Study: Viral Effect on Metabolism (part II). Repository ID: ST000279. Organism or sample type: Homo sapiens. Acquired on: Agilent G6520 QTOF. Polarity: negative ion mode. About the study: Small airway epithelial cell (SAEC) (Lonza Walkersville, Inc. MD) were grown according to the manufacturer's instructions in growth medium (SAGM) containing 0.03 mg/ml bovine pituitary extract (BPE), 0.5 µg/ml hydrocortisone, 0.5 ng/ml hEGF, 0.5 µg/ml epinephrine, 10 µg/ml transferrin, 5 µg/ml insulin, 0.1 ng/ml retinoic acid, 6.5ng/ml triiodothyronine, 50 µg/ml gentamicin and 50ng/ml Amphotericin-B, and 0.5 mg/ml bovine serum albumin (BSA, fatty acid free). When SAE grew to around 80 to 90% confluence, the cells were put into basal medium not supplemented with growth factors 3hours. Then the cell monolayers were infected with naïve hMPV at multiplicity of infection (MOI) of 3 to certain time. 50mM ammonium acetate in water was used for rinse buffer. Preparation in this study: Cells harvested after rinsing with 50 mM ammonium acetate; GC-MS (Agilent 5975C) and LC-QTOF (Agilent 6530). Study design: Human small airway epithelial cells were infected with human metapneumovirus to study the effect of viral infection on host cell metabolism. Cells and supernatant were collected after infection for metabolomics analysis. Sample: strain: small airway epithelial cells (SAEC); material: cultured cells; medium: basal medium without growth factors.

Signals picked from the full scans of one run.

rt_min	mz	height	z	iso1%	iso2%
27.27	278.153	9.6e2	-	-	-
27.29	210.920	2.3e3	-	-	-
27.29	499.281	9.5e2	-	-	-
27.30	446.268	1.0e3	-	-	-
27.30	490.306	9.2e2	-	-	-
27.32	255.021	1.1e3	-	-	-
27.32	261.057	1.0e3	-	-	-
27.34	365.236	1.7e3	-	-	-
27.34	271.077	1.6e3	-	-	-
27.34	457.285	9.6e2	-	-	-
27.34	352.857	9.2e2	-	-	-
27.35	194.936	2.4e3	-	-	-
27.35	462.283	1.1e3	-	-	-
27.35	268.155	1.0e3	-	-	-
27.37	230.989	2.9e3	-	-	-
27.39	345.003	2.1e3	-	-	-
27.39	420.251	1.2e3	-	-	-
27.39	445.281	1.1e3	-	-	-
27.39	129.094	1.1e3	-	-	-
27.39	388.136	9.3e2	-	-	-
27.40	194.981	1.1e3	-	-	-
27.40	130.996	1.0e3	-	-	-
27.42	180.996	1.4e3	-	-	-
27.42	406.250	1.0e3	-	-	-
27.44	326.020	1.0e3	-	-	-
27.44	430.249	9.3e2	-	-	-
27.45	312.987	2.5e3	-	-	-
27.45	341.030	1.3e3	-	-	-
27.45	565.318	1.1e3	-	-	-
27.45	173.076	1.0e3	-	-	-
27.47	263.040	1.4e3	-	-	-
27.49	196.994	2.0e3	-	-	-
27.49	134.973	1.2e3	-	-	-
27.50	132.997	1.8e3	-	-	-
27.50	318.263	1.2e3	-	-	-
27.52	474.287	1.0e3	-	-	-
27.52	406.246	9.6e2	-	-	-
27.52	192.902	9.5e2	-	-	-
27.54	130.993	1.4e3	-	-	-
27.54	365.110	1.4e3	-	-	-
27.55	236.172	9.9e2	-	-	-
27.55	460.308	9.8e2	-	-	-
27.57	225.073	1.1e3	-	-	-
27.62	194.934	2.0e3	-	-	-
27.64	609.354	1.9e3	-	-	-
27.64	311.167	9.2e2	-	-	-
27.65	195.035	1.4e3	-	-	-
27.65	116.073	9.2e2	-	-	-
27.67	234.923	1.7e3	-	-	-
27.67	288.911	1.3e3	-	-	-
27.67	318.260	9.2e2	-	-	-
27.69	344.994	1.5e3	-	-	-
27.69	448.266	1.3e3	-	-	-
27.70	402.995	1.2e3	-	-	-
27.70	236.175	1.1e3	-	-	-
27.70	1041.046	9.8e2	-	-	-
27.72	327.016	2.1e3	-	-	-
27.72	293.891	1.1e3	-	-	-
27.75	234.049	9.8e2	-	-	-
27.77	473.284	1.8e3	1	46	-
27.79	196.996	2.0e3	-	-	-
27.79	271.082	2.0e3	-	-	-
27.79	255.021	1.1e3	-	-	-
27.80	268.155	1.1e3	-	-	-
27.82	210.924	1.9e3	-	-	-
27.82	180.992	1.7e3	-	-	-
27.84	487.282	1.0e3	-	-	-
27.84	263.102	9.9e2	-	-	-
27.87	286.102	1.1e3	-	-	-
27.89	183.007	9.9e2	-	-	-
27.90	334.143	1.1e3	-	-	-
27.92	166.023	1.4e3	-	-	-
27.94	391.243	1.4e3	-	-	-
27.94	288.913	1.3e3	-	-	-
27.95	286.050	1.2e3	-	-	-
27.95	489.298	9.8e2	-	-	-
27.95	908.052	9.7e2	-	-	-
27.97	234.926	1.5e3	-	-	-
28.02	271.083	1.6e3	-	-	-
28.02	276.049	1.4e3	-	-	-
28.04	237.091	1.1e3	-	-	-
28.04	356.995	1.1e3	-	-	-
28.05	194.906	1.5e3	-	-	-
28.05	311.167	9.7e2	-	-	-
28.07	307.011	1.6e3	-	-	-
28.07	192.905	1.0e3	-	-	-
28.07	194.981	9.6e2	-	-	-
28.09	275.105	2.4e3	-	-	-
28.09	220.066	1.5e3	-	-	-
28.10	418.252	1.3e3	-	-	-
28.12	417.270	1.1e3	-	-	-
28.12	487.280	9.2e2	-	-	-
28.14	194.931	2.0e3	-	-	-
28.14	341.029	1.5e3	-	-	-
28.15	263.103	1.0e3	-	-	-
28.17	261.058	1.3e3	-	-	-
28.19	352.037	9.8e2	-	-	-
28.24	544.965	1.2e3	-	-	-
28.24	352.856	1.0e3	-	-	-
28.24	460.298	1.0e3	-	-	-
